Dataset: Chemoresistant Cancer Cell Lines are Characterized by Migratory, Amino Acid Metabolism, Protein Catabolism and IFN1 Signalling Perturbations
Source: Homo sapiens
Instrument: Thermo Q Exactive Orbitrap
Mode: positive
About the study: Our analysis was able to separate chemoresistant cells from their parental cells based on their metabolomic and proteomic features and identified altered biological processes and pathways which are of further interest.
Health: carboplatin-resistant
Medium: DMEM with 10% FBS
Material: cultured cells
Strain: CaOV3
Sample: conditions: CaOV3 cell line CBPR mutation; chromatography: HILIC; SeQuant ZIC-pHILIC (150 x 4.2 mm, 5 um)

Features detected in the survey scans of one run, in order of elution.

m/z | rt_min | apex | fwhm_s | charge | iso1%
145.001 | 6.48 | 1.3e6 | 13 | - | -
151.097 | 6.49 | 2.4e6 | 22 | - | -
276.196 | 6.49 | 1.8e6 | 89 | - | -
144.967 | 6.49 | 1.4e6 | 23 | - | -
370.753 | 6.49 | 1.2e6 | 85 | - | -
320.224 | 6.49 | 9.7e5 | 27 | - | -
374.749 | 6.51 | 1.4e6 | 76 | - | -
356.280 | 6.58 | 8.8e5 | 22 | - | -
144.963 | 6.63 | 1.2e6 | 8 | - | -
400.244 | 6.66 | 1.8e6 | 81 | - | -
412.783 | 6.66 | 1.7e6 | 94 | - | -
244.191 | 6.67 | 2.3e6 | 21 | - | -
226.180 | 6.69 | 9.8e5 | 24 | - | -
288.253 | 6.73 | 1.8e6 | 83 | - | -
593.642 | 6.75 | 5.3e6 | 65 | 1 | 14
680.572 | 6.75 | 2.1e6 | 49 | - | -
684.572 | 6.75 | 2.1e6 | 32 | - | -
505.712 | 6.75 | 1.4e6 | 54 | - | -
503.714 | 6.75 | 1.4e6 | 46 | - | -
500.713 | 6.76 | 5.4e6 | 85 | 1 | 14
589.645 | 6.79 | 2.0e6 | 33 | - | -
597.639 | 6.79 | 1.3e6 | 23 | - | -
257.150 | 6.81 | 2.3e6 | 67 | - | -
461.684 | 6.81 | 9.1e5 | 44 | - | -
227.677 | 6.82 | 1.6e6 | 19 | - | -
771.506 | 6.82 | 1.2e6 | 36 | - | -
506.708 | 6.84 | 5.4e6 | 86 | - | -
508.706 | 6.84 | 1.4e6 | 80 | - | -
144.998 | 6.84 | 1.1e6 | 9 | - | -
340.303 | 6.84 | 9.7e5 | 7 | - | -
372.750 | 6.85 | 2.0e6 | 93 | - | -
773.504 | 6.87 | 1.3e6 | 26 | - | -
331.254 | 6.88 | 1.7e6 | 6 | - | -
591.644 | 6.90 | 4.4e6 | 73 | - | -
387.249 | 6.90 | 4.3e6 | 28 | 1 | 30
682.573 | 6.90 | 2.7e6 | 53 | - | -
276.728 | 6.90 | 2.1e6 | 24 | - | -
416.779 | 6.90 | 1.8e6 | 96 | - | -
341.764 | 6.91 | 4.3e6 | 22 | - | -
686.570 | 6.91 | 1.0e6 | 32 | - | -
351.250 | 6.93 | 2.6e6 | 15 | - | -
464.336 | 6.96 | 1.6e6 | 7 | - | -
233.139 | 6.96 | 8.6e5 | 8 | - | -
475.326 | 6.97 | 5.5e6 | 6 | - | -
351.752 | 6.97 | 1.5e6 | 15 | - | -
450.322 | 6.99 | 1.3e6 | 9 | - | -
243.088 | 6.99 | 1.0e6 | 8 | - | -
344.280 | 6.99 | 9.5e5 | 24 | - | -
209.165 | 7.00 | 3.5e6 | 8 | - | -
498.402 | 7.00 | 2.2e6 | 5 | - | -
281.150 | 7.00 | 2.1e6 | 5 | - | -
195.123 | 7.00 | 1.9e6 | 23 | - | -
461.857 | 7.00 | 1.6e6 | 13 | 2 | 77
724.568 | 7.00 | 1.5e6 | 10 | - | -
230.175 | 7.00 | 1.4e6 | 5 | - | -
533.326 | 7.00 | 1.3e6 | 5 | - | -
769.508 | 7.00 | 9.8e5 | 23 | - | -
113.335 | 7.00 | 9.7e5 | 15 | - | -
249.157 | 7.00 | 9.2e5 | 7 | - | -
272.233 | 7.02 | 3.9e6 | 6 | - | -
340.217 | 7.02 | 1.5e6 | 22 | - | -
509.988 | 7.02 | 1.5e6 | 5 | - | -
476.329 | 7.02 | 1.1e6 | 18 | - | -
190.090 | 7.03 | 1.8e6 | 4 | - | -
374.171 | 7.03 | 1.8e6 | 8 | - | -
155.118 | 7.03 | 1.5e6 | 5 | - | -
454.848 | 7.03 | 1.3e6 | 5 | - | -
326.378 | 7.03 | 1.2e6 | 11 | - | -
168.123 | 7.05 | 5.6e6 | 5 | - | -
274.107 | 7.05 | 5.1e6 | 5 | - | -
158.118 | 7.05 | 2.4e6 | 4 | - | -
100.112 | 7.05 | 2.1e6 | 8 | - | -
216.160 | 7.05 | 1.2e6 | 12 | - | -
120.081 | 7.05 | 1.2e6 | 7 | - | -
510.137 | 7.06 | 4.6e6 | 5 | 1 | 30
161.071 | 7.06 | 3.8e6 | 5 | - | -
239.139 | 7.06 | 3.2e6 | 5 | - | -
325.122 | 7.06 | 2.7e6 | 5 | - | -
201.112 | 7.06 | 2.5e6 | 6 | - | -
202.086 | 7.06 | 2.3e6 | 5 | - | -
354.145 | 7.06 | 2.0e6 | 5 | - | -
174.113 | 7.06 | 1.1e6 | 8 | - | -
91.054 | 7.08 | 2.5e6 | 4 | - | -
466.201 | 7.08 | 2.4e6 | 5 | - | -
236.186 | 7.08 | 2.2e6 | 4 | - | -
283.122 | 7.08 | 2.0e6 | 4 | - | -
371.265 | 7.08 | 1.8e6 | 4 | - | -
176.073 | 7.08 | 1.7e6 | 12 | - | -
219.159 | 7.08 | 1.5e6 | 5 | - | -
228.123 | 7.08 | 1.3e6 | 5 | - | -
304.300 | 7.08 | 1.1e6 | 12 | - | -
413.289 | 7.10 | 5.5e6 | 4 | - | -
252.144 | 7.10 | 5.4e6 | 4 | - | -
105.034 | 7.10 | 5.4e6 | 5 | - | -
304.158 | 7.10 | 5.4e6 | 4 | - | -
217.107 | 7.10 | 4.8e6 | 4 | - | -
545.208 | 7.10 | 4.8e6 | 5 | 1 | 34
150.059 | 7.10 | 4.6e6 | 5 | - | -
243.134 | 7.10 | 4.5e6 | 4 | - | -
237.135 | 7.10 | 4.3e6 | 5 | - | -
